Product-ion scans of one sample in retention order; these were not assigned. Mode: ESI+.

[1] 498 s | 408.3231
{"peak_list": [[107.084, 40], [108.046, 38], [109.097, 74], [121.100, 100], [125.057, 41], [130.126, 40], [133.021, 41], [134.051, 49], [137.075, 40], [139.103, 51], [149.096, 36], [150.101, 43], [151.073, 37], [152.068, 40], [158.965, 42], [164.103, 61], [167.100, 50], [176.109, 44], [178.115, 69], [179.134, 43], [181.164, 49], [189.125, 36], [194.057, 44], [195.062, 39], [196.108, 43], [206.149, 43], [213.063, 53], [236.171, 49], [248.969, 44], [250.173, 63], [251.150, 37], [263.153, 41], [309.130, 53], [345.055, 43], [347.240, 40], [405.244, 38]]}

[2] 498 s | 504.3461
{"peak_list": [[97.029, 74], [107.967, 62], [139.042, 68], [181.124, 62], [187.092, 66], [193.082, 66], [197.083, 78], [199.088, 75], [207.055, 85], [208.136, 68], [222.904, 69], [233.110, 63], [236.134, 80], [242.752, 89], [290.234, 100], [291.227, 63], [303.161, 60], [311.240, 63], [317.171, 63], [319.237, 68], [330.166, 68], [332.211, 68], [333.213, 58], [343.242, 62], [345.126, 72], [361.246, 60], [364.184, 71], [390.192, 58], [391.328, 58], [392.191, 63], [443.303, 69], [444.367, 60], [453.395, 69], [457.383, 63], [461.269, 62], [479.180, 65]]}

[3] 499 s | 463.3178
{"peak_list": [[111.003, 26], [123.077, 27], [123.117, 30], [125.059, 32], [127.032, 30], [150.096, 27], [151.112, 24], [171.023, 28], [184.104, 23], [193.087, 36], [195.112, 30], [205.086, 24], [215.032, 36], [227.114, 31], [249.113, 28], [252.151, 33], [261.139, 27], [265.042, 26], [277.137, 27], [293.140, 21], [298.253, 42], [302.887, 27], [317.217, 23], [333.195, 36], [351.173, 22], [352.183, 26], [383.115, 35], [398.149, 29], [403.245, 24], [443.184, 30], [443.343, 24], [445.341, 25], [460.343, 32], [461.205, 22], [461.285, 24], [461.348, 100]]}

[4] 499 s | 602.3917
{"peak_list": [[89.956, 77], [113.089, 48], [123.035, 53], [138.131, 53], [158.968, 59], [175.131, 75], [183.119, 51], [193.082, 48], [197.071, 65], [221.077, 61], [237.101, 60], [246.146, 61], [262.924, 71], [274.153, 87], [292.155, 81], [293.147, 61], [293.194, 55], [302.205, 48], [306.176, 57], [323.100, 65], [347.108, 52], [358.735, 51], [376.258, 51], [391.285, 53], [418.299, 63], [430.216, 49], [443.327, 53], [484.221, 59], [489.288, 48], [521.455, 49], [522.400, 48], [542.358, 48], [558.289, 49], [571.353, 55], [600.386, 51], [600.425, 100]]}

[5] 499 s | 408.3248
{"peak_list": [[82.980, 17], [108.044, 23], [123.066, 19], [123.121, 21], [135.078, 19], [142.162, 19], [149.093, 18], [149.128, 17], [150.087, 47], [164.104, 55], [177.054, 18], [178.116, 47], [185.017, 20], [185.112, 18], [192.131, 16], [193.040, 19], [206.145, 17], [211.144, 22], [221.175, 19], [231.093, 16], [237.110, 25], [250.173, 100], [251.077, 21], [251.118, 19], [251.184, 28], [253.191, 16], [261.142, 19], [264.109, 20], [266.172, 27], [273.257, 19], [293.140, 24], [333.166, 20], [337.170, 18], [349.164, 29], [361.276, 17], [369.149, 17]]}

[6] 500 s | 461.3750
{"peak_list": [[111.081, 71], [125.105, 73], [133.987, 61], [149.098, 100], [163.107, 70], [203.104, 75], [246.035, 84], [249.119, 63], [263.053, 77], [293.163, 75], [297.102, 84], [319.244, 79], [321.056, 66], [328.189, 63], [332.091, 61], [335.170, 63], [338.110, 61], [343.187, 70], [345.280, 59], [347.303, 68], [349.192, 63], [351.182, 71], [363.170, 70], [368.962, 70], [371.724, 91], [377.289, 63], [379.252, 68], [382.122, 80], [395.215, 61], [413.193, 59], [427.310, 63], [429.252, 70], [443.348, 66], [444.356, 89], [459.228, 66], [459.335, 86]]}

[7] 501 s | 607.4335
{"peak_list": [[117.086, 51], [122.048, 57], [133.085, 69], [162.120, 52], [193.082, 49], [235.129, 55], [244.128, 51], [247.176, 49], [251.134, 52], [277.176, 88], [280.143, 69], [295.119, 52], [304.121, 61], [323.150, 49], [324.195, 52], [329.153, 57], [345.196, 49], [375.313, 58], [380.198, 61], [388.243, 52], [393.374, 53], [416.757, 55], [425.218, 55], [440.322, 55], [451.088, 49], [453.297, 58], [506.438, 52], [515.377, 49], [553.464, 49], [565.388, 51], [569.394, 49], [571.438, 49], [604.419, 100], [604.538, 51], [605.370, 52], [605.392, 66]]}

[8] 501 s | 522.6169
{"peak_list": [[137.099, 63], [138.102, 77], [157.094, 59], [181.078, 61], [193.074, 89], [205.163, 59], [209.136, 73], [211.104, 61], [218.116, 67], [221.080, 57], [227.068, 51], [255.149, 51], [270.317, 50], [279.112, 56], [347.266, 60], [362.192, 57], [384.218, 66], [401.145, 53], [403.288, 80], [409.230, 64], [433.309, 60], [441.225, 53], [446.395, 51], [455.151, 59], [460.307, 51], [461.354, 66], [462.278, 69], [462.359, 64], [484.369, 66], [485.298, 57], [488.214, 50], [493.368, 100], [497.293, 53], [503.406, 90], [505.377, 51], [506.565, 57]]}

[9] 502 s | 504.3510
{"peak_list": [[109.064, 46], [109.097, 48], [121.080, 56], [137.101, 67], [161.090, 49], [229.040, 54], [234.110, 76], [236.123, 100], [247.091, 55], [252.117, 63], [256.257, 50], [262.114, 50], [282.902, 52], [286.687, 56], [331.156, 51], [345.281, 54], [362.351, 50], [373.233, 52], [380.253, 63], [389.267, 55], [392.194, 46], [392.218, 48], [401.296, 54], [401.831, 60], [429.337, 54], [434.868, 50], [442.304, 48], [443.310, 50], [444.301, 90], [445.239, 54], [447.295, 46], [461.350, 46], [473.354, 49], [495.595, 50], [502.347, 46], [502.526, 46]]}

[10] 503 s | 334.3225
{"peak_list": [[58.895, 34], [95.082, 41], [110.110, 33], [113.059, 39], [123.037, 49], [125.032, 36], [128.104, 38], [131.084, 42], [145.096, 29], [149.130, 29], [153.051, 37], [159.113, 33], [160.021, 34], [177.162, 27], [181.947, 32], [188.952, 45], [191.016, 34], [199.071, 35], [203.028, 31], [214.839, 29], [224.130, 53], [275.132, 33], [281.194, 35], [295.184, 67], [295.246, 42], [303.178, 35], [308.144, 31], [313.058, 44], [313.206, 51], [314.211, 44], [315.235, 34], [321.092, 39], [331.205, 39], [332.215, 47], [332.330, 100], [332.748, 46]]}

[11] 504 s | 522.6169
{"peak_list": [[107.088, 65], [121.097, 67], [122.162, 75], [126.976, 65], [149.130, 68], [161.057, 75], [164.080, 65], [165.081, 82], [175.147, 63], [176.109, 68], [197.113, 63], [199.062, 74], [206.133, 100], [235.193, 67], [264.119, 68], [268.113, 65], [270.317, 70], [277.168, 77], [280.117, 72], [301.209, 70], [331.243, 84], [337.148, 70], [337.239, 70], [361.189, 68], [369.191, 79], [377.328, 67], [431.331, 75], [435.346, 77], [447.274, 70], [457.336, 63], [461.354, 75], [477.694, 70], [480.360, 65], [519.290, 72], [519.397, 77], [520.266, 63]]}

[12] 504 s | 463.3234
{"peak_list": [[95.084, 53], [123.044, 45], [123.114, 66], [136.087, 47], [165.081, 40], [172.091, 47], [173.080, 45], [191.115, 65], [195.089, 55], [227.074, 59], [231.117, 41], [245.186, 45], [247.163, 59], [249.105, 48], [249.185, 44], [250.143, 52], [275.007, 44], [276.120, 41], [278.915, 51], [305.129, 59], [306.204, 51], [311.198, 61], [341.176, 42], [347.203, 55], [350.276, 53], [355.248, 51], [357.175, 64], [361.159, 54], [376.177, 60], [396.213, 42], [443.338, 41], [445.369, 46], [460.282, 47], [461.266, 81], [461.308, 100], [461.361, 55]]}

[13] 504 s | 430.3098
{"peak_list": [[121.030, 30], [134.942, 37], [158.960, 32], [171.103, 25], [172.021, 20], [177.011, 46], [221.086, 35], [226.271, 40], [227.101, 24], [249.022, 33], [266.057, 32], [267.989, 46], [277.141, 21], [282.139, 33], [284.205, 41], [289.092, 35], [301.199, 28], [318.162, 100], [321.135, 39], [343.187, 27], [343.212, 18], [345.207, 29], [349.152, 38], [351.257, 26], [352.026, 32], [352.246, 25], [364.092, 27], [369.184, 41], [372.173, 32], [373.305, 39], [387.208, 22], [392.265, 18], [395.235, 31], [399.281, 31], [403.173, 39], [427.298, 25]]}

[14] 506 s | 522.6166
{"peak_list": [[125.130, 49], [133.097, 73], [135.113, 53], [167.105, 49], [215.117, 61], [217.206, 61], [221.151, 55], [223.065, 49], [235.123, 47], [236.134, 52], [249.176, 57], [255.213, 51], [263.153, 60], [269.301, 60], [273.027, 55], [277.217, 100], [286.310, 57], [295.195, 51], [300.909, 49], [312.136, 52], [313.210, 64], [314.214, 51], [331.214, 47], [340.879, 49], [360.853, 60], [365.165, 53], [366.299, 53], [397.256, 49], [442.426, 57], [444.155, 64], [447.229, 56], [451.367, 52], [461.321, 57], [461.362, 61], [476.422, 49], [519.364, 61]]}

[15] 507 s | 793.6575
{"peak_list": [[80.080, 16], [122.057, 16], [158.971, 24], [184.077, 42], [192.135, 18], [198.135, 16], [212.109, 21], [220.168, 31], [221.174, 100], [222.176, 17], [226.961, 16], [236.162, 28], [250.178, 83], [251.181, 24], [253.170, 17], [263.123, 32], [264.201, 17], [266.175, 34], [295.179, 19], [350.163, 21], [362.311, 65], [391.239, 17], [405.255, 17], [407.280, 18], [408.307, 43], [411.278, 21], [415.265, 20], [465.311, 21], [489.355, 18], [490.268, 18], [528.365, 17], [583.229, 18], [593.338, 17], [665.390, 19], [731.609, 17], [768.498, 22]]}

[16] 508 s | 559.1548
{"peak_list": [[115.075, 50], [123.084, 52], [172.095, 40], [173.081, 39], [175.124, 39], [180.062, 50], [216.922, 43], [223.068, 45], [226.955, 39], [237.081, 51], [252.977, 44], [279.133, 44], [286.311, 47], [290.214, 42], [303.162, 45], [307.230, 49], [329.186, 37], [352.904, 42], [357.166, 53], [362.306, 39], [380.872, 52], [396.694, 45], [403.314, 41], [427.312, 44], [462.254, 39], [471.250, 45], [495.141, 56], [495.393, 47], [513.344, 42], [517.283, 48], [522.302, 53], [541.391, 47], [543.408, 40], [552.259, 42], [557.181, 42], [557.410, 100]]}

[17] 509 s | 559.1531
{"peak_list": [[161.096, 38], [165.086, 29], [178.096, 23], [189.120, 25], [217.130, 24], [226.949, 23], [240.059, 25], [240.130, 30], [249.114, 32], [266.106, 23], [267.234, 34], [275.123, 26], [281.097, 27], [288.924, 28], [301.204, 56], [301.248, 27], [302.211, 32], [307.181, 26], [335.291, 23], [341.045, 30], [349.201, 28], [375.325, 24], [381.232, 29], [395.873, 27], [415.418, 27], [421.182, 25], [431.299, 23], [446.253, 23], [457.273, 28], [489.337, 36], [492.371, 30], [498.440, 25], [513.383, 25], [556.358, 27], [557.316, 48], [557.416, 100]]}

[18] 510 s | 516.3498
{"peak_list": [[109.101, 13], [110.101, 13], [131.081, 14], [155.070, 17], [164.920, 13], [165.055, 16], [193.040, 13], [202.119, 26], [220.132, 23], [230.118, 14], [245.158, 18], [248.127, 100], [249.011, 16], [249.126, 25], [255.127, 13], [266.136, 36], [267.141, 14], [268.132, 13], [322.200, 13], [344.182, 52], [345.190, 31], [399.178, 14], [400.234, 25], [404.199, 66], [405.204, 29], [405.339, 15], [406.198, 23], [417.363, 14], [447.300, 14], [455.371, 14], [456.306, 34], [457.306, 43], [458.331, 14], [459.325, 17], [488.161, 16], [513.349, 20]]}

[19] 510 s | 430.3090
{"peak_list": [[98.992, 23], [135.032, 22], [161.136, 33], [164.922, 18], [178.106, 31], [201.121, 26], [203.033, 24], [223.124, 20], [244.090, 24], [248.115, 20], [257.115, 20], [263.040, 21], [275.129, 24], [283.116, 19], [289.112, 20], [293.218, 24], [299.199, 25], [305.209, 18], [313.093, 19], [313.199, 19], [314.211, 20], [317.174, 18], [317.213, 24], [318.168, 100], [319.170, 25], [319.198, 21], [329.239, 20], [332.204, 24], [357.239, 22], [360.259, 19], [373.243, 18], [375.229, 18], [375.301, 18], [409.165, 22], [427.339, 18], [428.315, 28]]}

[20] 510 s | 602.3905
{"peak_list": [[166.092, 56], [183.116, 53], [206.128, 52], [215.142, 54], [231.054, 51], [246.152, 75], [247.134, 41], [274.136, 45], [277.213, 56], [279.161, 46], [291.136, 43], [292.151, 100], [293.154, 53], [297.109, 41], [301.208, 47], [317.199, 45], [327.218, 71], [331.218, 46], [335.221, 62], [337.192, 60], [365.328, 49], [366.235, 53], [379.213, 45], [425.247, 50], [431.238, 63], [440.515, 45], [490.247, 53], [491.227, 51], [491.324, 45], [505.332, 47], [543.349, 42], [566.330, 42], [583.467, 52], [588.362, 48], [593.878, 61], [600.395, 88]]}

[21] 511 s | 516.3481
{"peak_list": [[137.054, 24], [179.102, 21], [185.134, 25], [191.104, 28], [195.101, 26], [202.130, 30], [203.104, 19], [209.162, 22], [220.137, 43], [221.119, 21], [230.116, 46], [248.128, 100], [249.131, 19], [249.176, 30], [251.178, 27], [255.121, 22], [266.077, 31], [266.135, 25], [275.027, 24], [288.121, 21], [293.177, 30], [304.193, 27], [317.172, 22], [322.199, 22], [333.268, 22], [334.147, 23], [344.186, 24], [377.177, 28], [400.251, 24], [404.261, 23], [430.385, 22], [455.301, 37], [456.311, 65], [457.308, 26], [485.347, 21], [513.825, 25]]}

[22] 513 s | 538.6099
{"peak_list": [[130.088, 56], [137.036, 51], [143.096, 62], [159.121, 53], [161.129, 54], [165.120, 62], [171.119, 60], [177.131, 59], [189.172, 82], [195.168, 51], [204.138, 53], [223.107, 53], [241.112, 97], [249.111, 50], [282.317, 56], [283.305, 60], [284.082, 65], [286.297, 59], [289.167, 94], [295.124, 50], [344.199, 51], [353.238, 75], [369.139, 59], [377.232, 63], [425.195, 68], [434.218, 68], [479.320, 57], [497.268, 72], [507.107, 71], [508.296, 53], [513.266, 51], [519.444, 59], [520.615, 65], [535.429, 51], [536.264, 100], [536.608, 94]]}

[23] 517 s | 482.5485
{"peak_list": [[109.101, 100], [116.104, 66], [123.114, 47], [133.083, 49], [133.104, 62], [137.052, 45], [137.138, 68], [151.144, 44], [171.111, 58], [173.133, 53], [187.097, 52], [194.099, 62], [197.015, 58], [206.168, 74], [208.139, 62], [221.154, 44], [235.129, 70], [243.119, 48], [247.057, 62], [251.131, 58], [254.286, 49], [277.064, 52], [281.138, 51], [329.168, 56], [335.182, 45], [338.367, 45], [339.224, 70], [357.361, 61], [366.265, 53], [369.697, 47], [370.689, 55], [378.257, 45], [409.255, 51], [417.055, 56], [433.198, 62], [466.504, 55]]}

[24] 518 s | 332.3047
{"peak_list": [[109.099, 20], [123.055, 100], [127.005, 24], [179.101, 59], [182.100, 75], [185.045, 53], [185.093, 64], [198.095, 61], [205.120, 71], [207.043, 86], [216.046, 61], [237.107, 68], [260.904, 49], [261.148, 47], [273.175, 8], [275.149, 56], [276.150, 53], [291.768, 69], [304.246, 68], [307.243, 54]]}

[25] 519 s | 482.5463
{"peak_list": [[109.099, 51], [121.065, 52], [123.079, 64], [149.120, 57], [164.149, 56], [172.110, 51], [179.160, 53], [180.078, 61], [191.142, 43], [205.077, 51], [209.191, 63], [222.114, 69], [223.136, 69], [226.250, 55], [246.178, 57], [254.280, 84], [255.283, 45], [258.273, 100], [295.195, 51], [302.897, 41], [326.335, 43], [347.206, 45], [349.115, 59], [369.000, 44], [377.243, 43], [379.256, 48], [393.220, 43], [395.255, 49], [405.859, 56], [415.316, 41], [419.357, 45], [431.343, 51], [435.283, 49], [464.531, 53], [479.292, 43], [480.536, 88]]}

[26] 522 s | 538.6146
{"peak_list": [[107.047, 28], [109.064, 24], [111.112, 30], [123.110, 33], [141.075, 25], [147.115, 24], [167.069, 33], [176.104, 31], [204.135, 49], [208.139, 27], [212.057, 31], [217.118, 25], [222.034, 24], [223.088, 31], [236.135, 36], [237.103, 25], [237.129, 35], [255.077, 33], [256.261, 27], [282.999, 29], [311.177, 29], [317.277, 25], [351.198, 25], [366.249, 31], [411.222, 28], [423.333, 31], [435.143, 25], [437.192, 33], [465.305, 25], [471.352, 29], [477.352, 29], [479.254, 25], [517.422, 27], [520.573, 39], [536.319, 28], [536.611, 100]]}

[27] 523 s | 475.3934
{"peak_list": [[135.008, 36], [165.130, 60], [172.113, 39], [176.081, 43], [179.100, 47], [220.159, 43], [221.117, 37], [224.101, 38], [243.911, 40], [250.114, 42], [260.045, 41], [286.355, 55], [291.083, 45], [311.906, 41], [314.173, 45], [359.019, 45], [363.180, 49], [389.253, 40], [401.263, 42], [403.207, 42], [415.294, 37], [417.255, 52], [417.308, 41], [419.307, 39], [428.313, 45], [430.342, 41], [443.249, 40], [447.344, 41], [450.342, 47], [457.317, 44], [472.490, 62], [473.240, 42], [473.330, 57], [473.367, 100], [473.403, 67], [473.781, 37]]}

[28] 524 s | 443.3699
{"peak_list": [[51.989, 30], [97.082, 25], [125.099, 35], [159.081, 40], [166.126, 30], [167.005, 24], [175.074, 27], [184.891, 30], [185.151, 28], [195.132, 30], [207.010, 25], [213.145, 24], [235.072, 31], [245.191, 29], [249.133, 26], [275.107, 34], [277.141, 34], [279.143, 29], [291.117, 38], [291.236, 49], [309.124, 21], [310.855, 23], [331.176, 30], [332.310, 40], [345.180, 34], [346.845, 24], [349.251, 27], [370.200, 28], [373.173, 26], [385.282, 28], [387.296, 36], [389.332, 25], [426.375, 22], [441.185, 31], [441.240, 23], [441.359, 100]]}

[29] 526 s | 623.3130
{"peak_list": [[99.079, 25], [111.116, 30], [133.092, 27], [161.123, 26], [220.935, 26], [226.950, 26], [263.121, 27], [283.263, 26], [286.296, 26], [291.116, 26], [334.169, 25], [340.357, 32], [350.187, 27], [350.891, 25], [361.219, 25], [417.281, 26], [431.926, 28], [442.304, 26], [445.277, 34], [449.284, 25], [450.348, 28], [466.860, 28], [478.317, 26], [484.790, 27], [503.321, 36], [524.280, 28], [535.275, 26], [545.244, 46], [546.260, 44], [565.365, 30], [573.279, 28], [581.478, 27], [605.266, 41], [606.272, 55], [619.918, 32], [621.421, 100]]}

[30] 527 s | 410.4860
{"peak_list": [[109.097, 51], [123.118, 37], [135.002, 49], [135.118, 49], [149.129, 61], [151.149, 56], [170.102, 43], [183.057, 59], [184.206, 38], [186.213, 37], [191.065, 42], [193.123, 64], [194.103, 53], [195.047, 51], [198.083, 58], [207.037, 52], [212.114, 58], [214.246, 44], [215.253, 46], [222.909, 41], [242.283, 44], [289.172, 65], [308.262, 49], [323.235, 44], [338.871, 36], [344.921, 42], [351.163, 43], [368.159, 38], [369.068, 47], [371.155, 40], [374.753, 38], [381.378, 56], [386.808, 52], [390.315, 42], [392.300, 46], [405.717, 100]]}

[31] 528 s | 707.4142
{"peak_list": [[117.094, 68], [137.056, 68], [157.083, 61], [158.965, 62], [159.073, 59], [186.124, 66], [187.140, 51], [188.898, 65], [216.918, 49], [221.151, 51], [227.956, 48], [235.133, 62], [238.110, 49], [264.093, 54], [279.154, 52], [291.054, 73], [293.132, 48], [305.897, 54], [309.230, 51], [320.126, 58], [326.154, 51], [343.193, 54], [345.187, 49], [346.164, 68], [353.015, 48], [373.309, 58], [375.318, 100], [376.326, 63], [377.339, 55], [410.185, 61], [411.478, 55], [417.183, 58], [449.216, 52], [549.341, 52], [704.385, 66], [705.436, 56]]}

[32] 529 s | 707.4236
{"peak_list": [[191.178, 61], [226.950, 45], [227.960, 52], [253.157, 66], [265.116, 47], [273.053, 56], [280.304, 44], [282.156, 55], [295.150, 47], [299.161, 49], [306.204, 52], [328.178, 44], [335.138, 52], [345.207, 48], [346.164, 100], [353.323, 44], [358.311, 51], [368.882, 53], [375.181, 82], [375.209, 48], [376.335, 44], [393.252, 47], [393.382, 47], [431.360, 48], [432.320, 48], [439.208, 48], [451.329, 44], [468.328, 46], [477.843, 46], [502.406, 49], [514.790, 45], [548.447, 46], [580.481, 47], [582.401, 52], [690.557, 53], [695.740, 54]]}

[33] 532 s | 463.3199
{"peak_list": [[98.984, 67], [114.060, 75], [135.120, 71], [137.129, 85], [161.098, 85], [181.121, 71], [188.111, 98], [195.133, 67], [205.200, 71], [219.216, 96], [223.085, 75], [226.948, 73], [227.188, 71], [249.191, 81], [259.142, 98], [276.126, 69], [277.103, 79], [286.222, 79], [305.274, 69], [339.179, 83], [351.179, 92], [353.201, 87], [363.173, 77], [376.317, 88], [392.241, 85], [401.168, 71], [401.304, 77], [403.196, 71], [403.236, 73], [404.308, 71], [405.217, 77], [419.320, 81], [445.352, 83], [450.423, 69], [461.276, 83], [461.350, 100]]}

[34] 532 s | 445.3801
{"peak_list": [[99.079, 54], [106.949, 58], [107.046, 51], [181.155, 40], [182.043, 68], [201.092, 42], [203.053, 62], [221.118, 42], [237.150, 62], [275.172, 49], [281.040, 67], [293.088, 58], [303.160, 50], [303.191, 46], [311.148, 42], [317.205, 54], [320.069, 40], [323.199, 41], [335.101, 41], [337.813, 45], [359.198, 40], [359.250, 45], [360.266, 41], [361.154, 55], [379.205, 47], [385.146, 41], [386.190, 49], [387.309, 45], [388.352, 41], [389.298, 55], [396.256, 50], [399.281, 44], [401.272, 53], [429.183, 42], [442.358, 44], [443.356, 100]]}

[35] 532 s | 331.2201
{"peak_list": [[91.935, 82], [114.094, 65], [119.078, 29], [129.987, 71], [134.016, 33], [143.065, 76], [147.121, 61], [156.052, 88], [156.139, 20], [163.074, 67], [168.995, 29], [176.101, 92], [201.047, 63], [231.144, 100], [263.123, 76], [285.034, 65], [286.313, 96], [301.140, 55]]}

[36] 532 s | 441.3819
{"peak_list": [[107.081, 48], [109.068, 97], [109.103, 53], [123.118, 69], [139.032, 52], [151.144, 48], [163.110, 57], [181.048, 100], [185.884, 56], [189.024, 55], [189.163, 55], [191.176, 51], [193.203, 47], [194.092, 51], [195.136, 49], [199.169, 52], [200.117, 52], [220.941, 48], [221.189, 69], [223.100, 56], [229.151, 52], [231.174, 81], [267.106, 53], [272.205, 47], [273.227, 51], [274.146, 63], [287.243, 63], [303.080, 55], [346.183, 55], [349.272, 71], [371.148, 51], [399.265, 49], [406.371, 51], [438.792, 63], [439.174, 57], [439.241, 55]]}

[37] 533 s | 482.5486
{"peak_list": [[116.048, 22], [121.102, 20], [131.163, 19], [133.062, 19], [137.131, 20], [143.098, 27], [153.122, 21], [179.072, 38], [193.090, 24], [196.197, 19], [207.254, 20], [215.104, 23], [230.250, 19], [231.250, 20], [240.264, 21], [242.277, 19], [254.283, 100], [255.283, 31], [257.146, 23], [258.276, 46], [258.303, 20], [263.159, 19], [282.311, 19], [286.304, 22], [288.918, 21], [296.327, 20], [348.156, 20], [358.308, 21], [374.834, 19], [408.452, 22], [415.250, 19], [433.208, 22], [464.514, 45], [465.528, 44], [466.557, 24], [480.335, 23]]}

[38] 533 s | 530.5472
{"peak_list": [[97.101, 51], [132.990, 81], [134.999, 51], [139.074, 87], [161.059, 58], [175.038, 63], [177.106, 60], [185.085, 65], [207.068, 54], [223.102, 51], [224.102, 61], [225.068, 53], [235.143, 63], [236.121, 54], [253.159, 65], [263.130, 67], [273.174, 60], [288.032, 75], [329.238, 64], [349.196, 53], [353.681, 79], [413.293, 64], [443.347, 85], [445.763, 64], [447.336, 67], [461.353, 54], [469.356, 61], [471.355, 58], [472.297, 67], [490.392, 57], [511.394, 67], [514.432, 63], [516.420, 61], [527.401, 100], [527.451, 63], [528.283, 57]]}

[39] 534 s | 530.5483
{"peak_list": [[95.086, 62], [133.085, 74], [139.115, 95], [153.091, 67], [167.061, 56], [171.101, 59], [180.075, 75], [207.062, 100], [216.116, 59], [263.163, 57], [265.013, 69], [272.189, 57], [277.170, 66], [305.195, 59], [323.125, 75], [336.218, 74], [369.157, 62], [369.815, 64], [381.177, 56], [395.235, 72], [433.222, 85], [441.359, 62], [442.363, 66], [443.389, 71], [446.378, 61], [463.143, 66], [466.314, 61], [469.052, 57], [474.321, 56], [475.370, 72], [476.356, 75], [491.951, 67], [528.175, 79], [528.285, 64], [528.336, 57], [528.839, 89]]}

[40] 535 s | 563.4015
{"peak_list": [[99.079, 64], [111.117, 56], [115.074, 59], [123.043, 67], [158.965, 57], [163.112, 79], [164.920, 59], [173.020, 69], [209.073, 56], [211.049, 61], [232.906, 56], [235.089, 64], [235.116, 71], [237.175, 57], [261.110, 71], [265.146, 60], [281.057, 56], [291.235, 69], [293.133, 69], [308.346, 77], [315.910, 60], [333.286, 60], [337.134, 59], [363.280, 64], [392.238, 64], [394.251, 71], [473.411, 64], [475.375, 59], [477.230, 61], [501.287, 57], [505.295, 60], [540.408, 59], [543.342, 57], [561.327, 93], [561.395, 79], [561.459, 100]]}

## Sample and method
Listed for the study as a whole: Acropora, Porites
Instrument: maXis
Study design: Coral holobionts on remote reef islands were sampled along transects across the interface with competing algae or other corals. Samples A to E run from coral, through the interaction zone, into the competitor. The study tests how self versus non-self interactions change the coral metabolome.
Preparation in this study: Tissue discs extracted in 70% methanol/30% water; Bruker maXis qTOF, water-acetonitrile gradient with 0.1% formic acid, 0.5 ml/min, positive mode data-dependent MS/MS.
Material: coral or algae tissue disc
Extract: 70% methanol
Method: maXis qTOF positive mode
Setting: Flint island
Transect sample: E
Data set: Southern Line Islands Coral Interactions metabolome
